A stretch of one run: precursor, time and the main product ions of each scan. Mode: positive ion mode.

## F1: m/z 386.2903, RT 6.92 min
77.040 = 0.116
95.084 = 0.170
109.100 = 0.193
123.117 = 0.099
131.067 = 0.103
142.966 = 0.086
184.073 = 0.127
205.203 = 0.092
257.221 = 0.088
279.100 = 0.114
321.112 = 0.103
326.018 = 0.090
362.097 = 0.086
386.291 = 1.000

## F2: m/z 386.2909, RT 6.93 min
83.087 = 0.201
109.101 = 0.226
131.001 = 0.180
148.122 = 0.226
158.994 = 0.170
161.098 = 0.300
183.176 = 0.191
241.177 = 0.198
297.133 = 0.212
310.929 = 0.163
319.273 = 0.187
366.026 = 0.159
384.244 = 0.212
386.286 = 1.000

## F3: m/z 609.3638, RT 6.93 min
124.090 = 0.270
125.003 = 0.243
133.101 = 0.257
157.104 = 0.270
159.115 = 0.252
183.115 = 0.252
184.075 = 1.000
223.157 = 0.274
227.180 = 0.292
241.198 = 0.265
269.194 = 0.310
271.206 = 0.345
433.331 = 0.823
518.210 = 0.270

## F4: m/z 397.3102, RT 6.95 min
81.072 = 0.193
133.103 = 0.197
141.089 = 0.263
149.139 = 0.157
201.165 = 0.130
217.159 = 0.125
221.153 = 0.142
239.182 = 0.127
255.211 = 0.157
256.213 = 0.132
257.225 = 0.250
395.215 = 0.136
395.300 = 0.123
397.316 = 1.000

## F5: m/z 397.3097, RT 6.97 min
95.086 = 0.082
105.071 = 0.089
107.086 = 0.084
145.102 = 0.131
159.118 = 0.093
173.136 = 0.104
175.150 = 0.076
199.150 = 0.116
241.197 = 0.069
255.209 = 0.125
257.229 = 0.092
379.306 = 0.076
395.221 = 0.094
397.311 = 1.000

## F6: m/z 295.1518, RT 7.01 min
113.062 = 0.105
113.097 = 0.124
119.085 = 0.079
121.102 = 0.098
133.105 = 0.143
136.934 = 0.096
145.107 = 0.088
167.141 = 0.092
181.162 = 0.099
213.007 = 0.084
276.238 = 0.094
277.216 = 0.083
293.173 = 0.090
295.154 = 1.000

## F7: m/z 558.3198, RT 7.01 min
86.098 = 0.145
104.106 = 0.294
148.901 = 0.087
184.073 = 0.728
342.118 = 0.099
369.132 = 0.087
381.200 = 0.104
396.254 = 0.082
502.224 = 0.099
538.255 = 0.088
540.310 = 0.175
555.254 = 0.230
556.249 = 0.190
558.317 = 1.000

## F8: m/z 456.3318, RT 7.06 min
135.117 = 0.380
159.035 = 0.207
173.133 = 0.207
178.905 = 0.231
253.136 = 0.192
270.014 = 0.192
344.997 = 0.250
370.130 = 0.207
391.167 = 0.212
391.995 = 0.231
402.983 = 0.250
404.986 = 0.192
437.306 = 0.212
456.333 = 1.000

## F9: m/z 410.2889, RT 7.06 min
125.100 = 0.145
133.101 = 0.188
183.115 = 0.139
184.077 = 0.185
193.929 = 0.175
199.080 = 0.135
281.232 = 0.152
291.164 = 0.271
299.162 = 0.201
322.083 = 0.198
371.142 = 0.168
395.284 = 0.145
398.165 = 0.175
410.290 = 1.000

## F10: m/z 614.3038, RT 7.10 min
381.317 = 0.202
383.333 = 0.239
455.264 = 0.193
473.266 = 0.222
519.245 = 0.129
550.256 = 0.177
555.263 = 0.152
571.246 = 0.264
573.275 = 1.000
574.275 = 0.218
589.248 = 0.633
590.253 = 0.252
591.254 = 0.139
595.261 = 0.147

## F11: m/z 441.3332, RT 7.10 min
95.086 = 0.087
110.070 = 0.074
184.071 = 0.081
267.179 = 0.074
271.063 = 0.119
277.097 = 0.074
284.207 = 0.083
381.159 = 0.066
383.765 = 0.100
388.191 = 0.079
394.304 = 0.062
409.306 = 0.062
423.169 = 0.081
441.330 = 1.000

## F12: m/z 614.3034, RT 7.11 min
273.220 = 0.186
365.322 = 0.391
383.333 = 0.609
455.258 = 0.242
554.249 = 0.188
555.260 = 0.435
571.235 = 0.285
572.246 = 0.225
573.272 = 1.000
574.282 = 0.333
577.250 = 0.210
589.255 = 0.597
590.247 = 0.435
591.286 = 0.302

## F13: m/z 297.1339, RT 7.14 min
85.029 = 0.168
127.115 = 0.210
133.066 = 1.000
136.124 = 0.206
183.018 = 0.365
201.113 = 0.192
213.165 = 0.238
219.207 = 0.173
233.067 = 0.182
257.119 = 0.262
279.232 = 0.234
288.122 = 0.187
295.154 = 0.294
297.138 = 0.196

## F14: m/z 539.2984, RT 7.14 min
104.107 = 0.061
161.134 = 0.099
184.072 = 0.121
201.165 = 0.063
215.181 = 0.070
351.301 = 0.056
379.302 = 0.166
441.335 = 0.411
442.341 = 0.110
459.344 = 0.096
504.315 = 1.000
505.320 = 0.276
506.325 = 0.213
522.327 = 0.065

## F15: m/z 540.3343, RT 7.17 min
104.104 = 0.126
148.008 = 0.106
161.132 = 0.101
184.072 = 0.383
379.304 = 0.196
441.340 = 0.155
459.345 = 0.107
498.493 = 0.161
504.313 = 1.000
505.317 = 0.482
506.313 = 0.158
507.494 = 0.193
520.334 = 0.304
538.350 = 0.126

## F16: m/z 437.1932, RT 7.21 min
85.029 = 0.072
104.108 = 0.072
130.046 = 0.060
229.072 = 0.060
332.187 = 0.060
353.692 = 0.060
379.346 = 0.061
380.393 = 0.061
381.112 = 0.067
396.141 = 0.063
432.217 = 0.087
434.189 = 0.063
435.296 = 0.110
437.193 = 1.000

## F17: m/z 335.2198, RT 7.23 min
82.029 = 0.028
126.020 = 0.031
155.074 = 0.039
161.096 = 0.027
173.058 = 0.027
180.901 = 0.029
207.007 = 0.027
235.138 = 0.033
290.881 = 0.035
308.155 = 0.034
311.167 = 0.027
333.167 = 0.028
333.228 = 0.039
335.218 = 1.000

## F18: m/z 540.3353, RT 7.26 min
126.025 = 0.169
148.007 = 0.249
184.073 = 0.363
189.160 = 0.162
201.163 = 0.154
283.241 = 0.153
498.495 = 0.333
504.314 = 1.000
505.315 = 0.249
506.331 = 0.557
507.498 = 0.237
520.345 = 0.127
522.319 = 0.176
538.272 = 0.199

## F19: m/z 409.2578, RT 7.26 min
86.070 = 0.089
124.997 = 0.149
183.029 = 0.073
231.111 = 0.089
265.207 = 0.087
304.035 = 0.079
313.115 = 0.094
356.896 = 0.085
365.190 = 0.121
365.682 = 0.090
386.376 = 0.089
407.243 = 0.147
407.692 = 0.130
409.257 = 1.000

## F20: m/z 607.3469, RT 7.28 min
89.059 = 0.273
184.077 = 0.748
212.915 = 0.186
395.308 = 0.273
431.314 = 1.000
432.312 = 0.426
433.189 = 0.331
460.232 = 0.203
477.233 = 0.194
479.259 = 0.198
525.244 = 0.198
547.242 = 0.215
580.200 = 0.198
587.281 = 0.285

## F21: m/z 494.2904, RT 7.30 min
126.023 = 0.239
149.134 = 0.170
153.054 = 0.206
177.124 = 0.206
213.165 = 0.162
337.259 = 0.244
351.266 = 0.319
353.266 = 0.157
369.280 = 0.288
433.248 = 0.172
455.318 = 0.185
478.299 = 0.278
480.278 = 0.162
494.291 = 1.000

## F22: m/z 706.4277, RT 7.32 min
124.998 = 0.082
129.068 = 0.063
184.074 = 1.000
201.006 = 0.067
279.239 = 0.094
319.233 = 0.063
335.218 = 0.129
336.255 = 0.093
397.306 = 0.067
631.225 = 0.078
662.015 = 0.067
703.402 = 0.108
704.417 = 0.068
706.430 = 0.201

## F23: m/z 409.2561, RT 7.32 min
76.025 = 0.096
80.060 = 0.091
134.982 = 0.084
164.041 = 0.144
229.993 = 0.080
245.126 = 0.082
247.170 = 0.078
323.005 = 0.082
363.115 = 0.093
376.277 = 0.080
377.085 = 0.087
387.199 = 0.091
407.243 = 0.294
409.257 = 1.000

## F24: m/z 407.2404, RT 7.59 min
184.072 = 0.069
203.143 = 0.073
238.086 = 0.064
249.187 = 0.051
265.013 = 0.080
289.075 = 0.096
333.116 = 0.057
338.252 = 0.053
350.101 = 0.053
351.198 = 0.058
359.120 = 0.071
369.205 = 0.080
376.212 = 0.055
407.240 = 1.000

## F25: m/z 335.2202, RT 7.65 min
85.102 = 0.086
125.022 = 0.046
131.085 = 0.046
133.102 = 0.073
137.003 = 0.047
166.981 = 0.049
177.089 = 0.067
262.046 = 0.050
263.167 = 0.056
266.177 = 0.055
298.121 = 0.049
308.901 = 0.062
333.211 = 0.107
335.220 = 1.000

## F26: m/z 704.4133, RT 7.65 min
86.098 = 0.069
125.001 = 0.074
166.069 = 0.037
184.074 = 1.000
185.077 = 0.084
195.090 = 0.026
239.129 = 0.029
288.931 = 0.026
293.209 = 0.032
313.126 = 0.027
331.181 = 0.035
538.287 = 0.027
620.006 = 0.026
704.413 = 0.403

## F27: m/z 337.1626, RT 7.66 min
79.055 = 0.041
121.063 = 0.068
131.000 = 0.045
133.106 = 0.041
155.106 = 0.046
205.128 = 0.041
252.981 = 0.041
256.134 = 0.041
293.901 = 0.044
305.151 = 0.046
322.957 = 0.057
335.166 = 0.058
335.218 = 0.388
337.164 = 1.000

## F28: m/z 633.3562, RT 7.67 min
81.072 = 0.083
85.032 = 0.084
93.070 = 0.083
117.072 = 0.097
122.030 = 0.087
125.001 = 0.110
126.024 = 0.079
130.084 = 0.127
145.106 = 0.086
184.075 = 0.387
459.347 = 0.083
505.277 = 0.077
631.358 = 0.079
633.357 = 1.000

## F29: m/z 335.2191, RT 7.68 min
81.035 = 0.071
113.003 = 0.073
147.073 = 0.099
149.102 = 0.068
179.109 = 0.077
189.017 = 0.068
230.933 = 0.070
277.150 = 0.101
297.134 = 0.073
298.126 = 0.082
318.259 = 0.082
333.153 = 0.075
333.208 = 0.112
335.221 = 1.000

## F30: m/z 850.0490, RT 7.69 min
104.108 = 0.173
125.001 = 0.096
184.072 = 0.320
245.939 = 0.091
250.913 = 0.108
347.136 = 0.086
437.209 = 0.113
563.968 = 0.106
579.901 = 0.096
807.996 = 1.000
808.997 = 0.317
810.001 = 0.116
833.770 = 0.098
846.975 = 0.086

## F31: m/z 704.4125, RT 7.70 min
124.999 = 0.049
184.073 = 1.000
192.076 = 0.032
226.934 = 0.028
251.768 = 0.027
292.057 = 0.030
319.080 = 0.031
449.100 = 0.030
504.254 = 0.044
600.294 = 0.031
614.102 = 0.034
676.851 = 0.028
688.425 = 0.037
704.415 = 0.587

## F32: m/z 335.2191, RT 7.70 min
107.048 = 0.076
117.002 = 0.052
135.080 = 0.052
135.122 = 0.073
149.006 = 0.056
160.975 = 0.061
209.150 = 0.050
219.162 = 0.059
253.097 = 0.074
280.290 = 0.058
315.197 = 0.054
326.688 = 0.050
333.203 = 0.091
335.219 = 1.000

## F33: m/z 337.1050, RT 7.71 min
119.090 = 0.040
133.065 = 0.039
184.076 = 0.054
185.096 = 0.036
200.159 = 0.032
221.123 = 0.034
278.994 = 0.031
281.191 = 0.034
293.117 = 0.059
294.891 = 0.056
311.169 = 0.036
320.261 = 0.040
335.221 = 0.594
337.106 = 1.000

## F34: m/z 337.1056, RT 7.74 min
79.059 = 0.097
149.099 = 0.068
181.082 = 0.101
212.877 = 0.064
217.071 = 0.064
226.211 = 0.082
235.057 = 0.082
249.083 = 0.096
267.187 = 0.071
294.119 = 0.083
330.059 = 0.064
330.679 = 0.111
335.224 = 0.137
337.106 = 1.000

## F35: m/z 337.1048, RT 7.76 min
136.927 = 0.120
142.036 = 0.135
151.007 = 0.165
173.007 = 0.139
198.133 = 0.120
199.036 = 0.127
243.094 = 0.135
244.114 = 0.131
251.089 = 0.139
255.061 = 0.124
264.243 = 0.191
281.115 = 0.146
335.219 = 0.850
337.106 = 1.000

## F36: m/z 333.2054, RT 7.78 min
109.066 = 0.097
147.079 = 0.077
163.077 = 0.102
165.091 = 0.079
232.189 = 0.082
238.992 = 0.086
274.185 = 0.079
277.181 = 0.128
279.015 = 0.082
293.066 = 0.095
301.137 = 0.093
317.229 = 0.113
317.279 = 0.086
333.207 = 1.000

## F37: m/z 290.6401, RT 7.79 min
104.107 = 0.277
135.081 = 0.130
136.932 = 0.122
145.103 = 0.184
158.035 = 0.118
162.947 = 0.245
173.097 = 1.000
184.074 = 0.305
198.972 = 0.122
201.093 = 0.437
228.979 = 0.136
240.102 = 0.198
254.123 = 0.142
275.207 = 0.160

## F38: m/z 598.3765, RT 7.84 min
126.022 = 0.443
159.118 = 0.068
161.132 = 0.051
319.241 = 0.086
337.253 = 0.162
338.256 = 0.061
355.265 = 0.130
356.264 = 0.053
462.268 = 0.302
463.269 = 0.098
480.277 = 1.000
481.282 = 0.318
482.282 = 0.095
498.285 = 0.119

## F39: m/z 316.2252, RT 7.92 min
87.066 = 0.145
127.116 = 0.137
149.059 = 0.321
149.131 = 0.116
167.069 = 0.155
184.073 = 0.111
185.134 = 0.140
191.142 = 0.129
208.104 = 0.113
239.130 = 0.105
244.998 = 0.166
275.097 = 0.124
289.941 = 0.097
316.224 = 1.000

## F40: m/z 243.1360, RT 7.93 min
109.067 = 0.074
113.962 = 0.068
119.001 = 0.084
131.085 = 0.078
155.072 = 0.084
157.018 = 0.074
165.165 = 0.078
168.055 = 0.070
197.092 = 0.091
213.011 = 0.070
214.037 = 0.070
225.121 = 0.089
239.012 = 0.084
243.139 = 1.000

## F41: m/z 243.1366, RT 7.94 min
81.072 = 0.124
93.071 = 0.091
137.004 = 0.086
162.993 = 0.076
179.001 = 0.064
181.054 = 0.105
188.063 = 0.086
207.124 = 0.062
209.019 = 0.098
217.121 = 0.088
220.027 = 0.084
221.036 = 0.086
240.178 = 0.076
243.137 = 1.000

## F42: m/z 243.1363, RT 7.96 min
83.086 = 0.090
101.058 = 0.069
123.084 = 0.081
159.117 = 0.129
179.142 = 0.088
185.006 = 0.071
185.088 = 0.074
189.008 = 0.136
201.093 = 0.078
211.063 = 0.060
212.072 = 0.055
217.078 = 0.108
241.148 = 0.081
243.138 = 1.000

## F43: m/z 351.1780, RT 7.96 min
125.002 = 0.127
131.979 = 0.130
149.136 = 0.106
165.055 = 0.114
175.120 = 0.132
178.094 = 0.108
184.944 = 0.127
192.915 = 0.124
202.107 = 0.124
244.918 = 0.116
263.097 = 0.106
326.130 = 0.122
333.208 = 0.156
351.175 = 1.000

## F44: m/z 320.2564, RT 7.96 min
83.084 = 0.065
94.074 = 0.059
117.065 = 0.054
126.100 = 0.072
131.000 = 0.054
135.115 = 0.059
145.019 = 0.135
157.099 = 0.072
163.969 = 0.073
191.110 = 0.080
215.072 = 0.057
228.977 = 0.083
257.062 = 0.057
320.256 = 1.000

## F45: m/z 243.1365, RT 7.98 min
123.116 = 0.080
127.075 = 0.093
133.042 = 0.077
149.092 = 0.127
163.146 = 0.089
170.058 = 0.077
186.071 = 0.084
201.042 = 0.098
210.037 = 0.098
212.024 = 0.109
217.141 = 0.086
219.025 = 0.091
227.168 = 0.086
243.137 = 1.000

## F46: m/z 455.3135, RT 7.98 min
147.116 = 0.129
169.024 = 0.121
179.089 = 0.113
184.074 = 0.224
252.174 = 0.146
253.107 = 0.140
273.898 = 0.108
319.194 = 0.113
353.205 = 0.191
363.096 = 0.116
397.304 = 0.108
413.167 = 0.116
445.202 = 0.116
455.316 = 1.000

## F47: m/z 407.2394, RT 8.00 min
84.977 = 0.062
121.104 = 0.052
125.001 = 0.073
184.074 = 0.227
192.145 = 0.063
224.091 = 0.062
231.103 = 0.053
261.049 = 0.061
269.137 = 0.094
292.088 = 0.052
325.233 = 0.053
358.113 = 0.085
389.234 = 0.111
407.239 = 1.000

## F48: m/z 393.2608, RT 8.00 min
86.095 = 0.129
124.055 = 0.100
132.080 = 0.113
149.021 = 0.156
154.054 = 0.154
159.116 = 0.140
168.010 = 0.113
189.159 = 0.105
197.958 = 0.127
217.186 = 0.100
241.052 = 0.100
281.077 = 0.100
368.235 = 0.124
393.264 = 1.000

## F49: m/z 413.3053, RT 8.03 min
93.070 = 0.123
133.101 = 0.131
137.065 = 0.117
163.146 = 0.136
169.102 = 0.148
174.139 = 0.123
184.076 = 0.169
209.084 = 0.104
217.204 = 0.106
255.211 = 0.182
369.316 = 0.123
397.311 = 0.104
411.210 = 0.159
413.302 = 1.000

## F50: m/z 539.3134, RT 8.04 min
86.099 = 0.039
105.113 = 0.041
125.001 = 0.156
146.980 = 0.082
159.118 = 0.036
184.074 = 1.000
337.216 = 0.039
337.275 = 0.099
338.207 = 0.042
483.255 = 0.086
498.483 = 0.062
507.491 = 0.097
507.988 = 0.044
509.994 = 0.040

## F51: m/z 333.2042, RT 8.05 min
95.047 = 0.033
100.988 = 0.025
107.085 = 0.025
115.073 = 0.029
125.001 = 0.059
149.058 = 0.068
149.092 = 0.027
151.111 = 0.052
181.074 = 0.027
247.104 = 0.026
273.001 = 0.024
284.296 = 0.025
299.161 = 0.034
333.202 = 1.000

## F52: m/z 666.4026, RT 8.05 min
126.023 = 0.607
159.116 = 0.109
161.135 = 0.182
184.072 = 0.625
253.203 = 0.096
337.250 = 0.183
355.267 = 0.247
462.268 = 0.401
463.273 = 0.113
464.270 = 0.113
480.277 = 1.000
481.276 = 0.257
498.287 = 0.353
664.410 = 0.256

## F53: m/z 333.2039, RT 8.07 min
115.038 = 0.055
118.085 = 0.078
124.091 = 0.073
149.060 = 0.065
201.128 = 0.058
237.178 = 0.059
240.947 = 0.061
272.995 = 0.059
284.298 = 0.313
285.310 = 0.058
306.910 = 0.058
314.309 = 0.071
331.190 = 0.087
333.203 = 1.000

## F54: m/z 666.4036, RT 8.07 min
104.109 = 0.111
125.000 = 0.145
126.023 = 0.405
128.019 = 0.099
137.060 = 0.099
161.138 = 0.103
184.074 = 1.000
337.257 = 0.144
359.217 = 0.129
361.213 = 0.160
462.272 = 0.197
480.281 = 0.396
481.283 = 0.140
664.427 = 0.294

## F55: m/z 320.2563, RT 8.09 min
113.059 = 0.090
131.994 = 0.116
154.941 = 0.065
155.110 = 0.074
160.042 = 0.100
184.091 = 0.093
219.146 = 0.065
235.128 = 0.076
259.186 = 0.116
275.054 = 0.102
299.016 = 0.088
318.220 = 0.120
318.244 = 0.259
320.257 = 1.000

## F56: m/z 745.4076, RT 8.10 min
86.097 = 0.031
89.057 = 0.026
125.003 = 0.065
184.074 = 1.000
185.076 = 0.073
283.115 = 0.029
392.178 = 0.032
437.200 = 0.046
477.716 = 0.027
608.397 = 0.033
620.405 = 0.031
729.457 = 0.027
742.444 = 0.038
745.403 = 0.288

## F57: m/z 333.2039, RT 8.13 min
81.024 = 0.054
122.082 = 0.040
148.040 = 0.061
149.041 = 0.047
149.059 = 0.041
158.037 = 0.065
194.123 = 0.045
225.049 = 0.072
247.067 = 0.059
280.150 = 0.146
288.159 = 0.075
289.151 = 0.041
319.198 = 0.088
333.205 = 1.000

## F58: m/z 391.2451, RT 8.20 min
86.098 = 0.071
93.070 = 0.043
149.023 = 0.055
170.052 = 0.047
184.076 = 0.191
230.015 = 0.042
263.172 = 0.040
312.927 = 0.043
323.022 = 0.042
338.989 = 0.041
368.284 = 0.040
376.083 = 0.039
387.151 = 0.041
391.247 = 1.000

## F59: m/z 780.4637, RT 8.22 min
86.097 = 0.039
104.109 = 0.014
125.000 = 0.031
127.007 = 0.016
166.064 = 0.027
184.075 = 1.000
185.076 = 0.048
693.985 = 0.023
694.996 = 0.016
744.426 = 0.018
744.449 = 0.019
762.450 = 0.039
778.438 = 0.063
780.467 = 0.186

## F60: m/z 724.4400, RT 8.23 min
86.098 = 0.033
104.107 = 0.048
125.000 = 0.067
184.074 = 1.000
185.076 = 0.076
186.079 = 0.020
331.217 = 0.020
496.334 = 0.027
518.328 = 0.020
670.401 = 0.069
688.419 = 0.039
706.412 = 0.029
722.425 = 0.079
724.440 = 0.420

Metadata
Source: Mus musculus
MS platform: maXis 4G
Preparation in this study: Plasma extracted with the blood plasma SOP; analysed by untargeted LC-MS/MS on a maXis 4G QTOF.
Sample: group: germ-free mouse
Dataset: Nobel twin study blood plasma
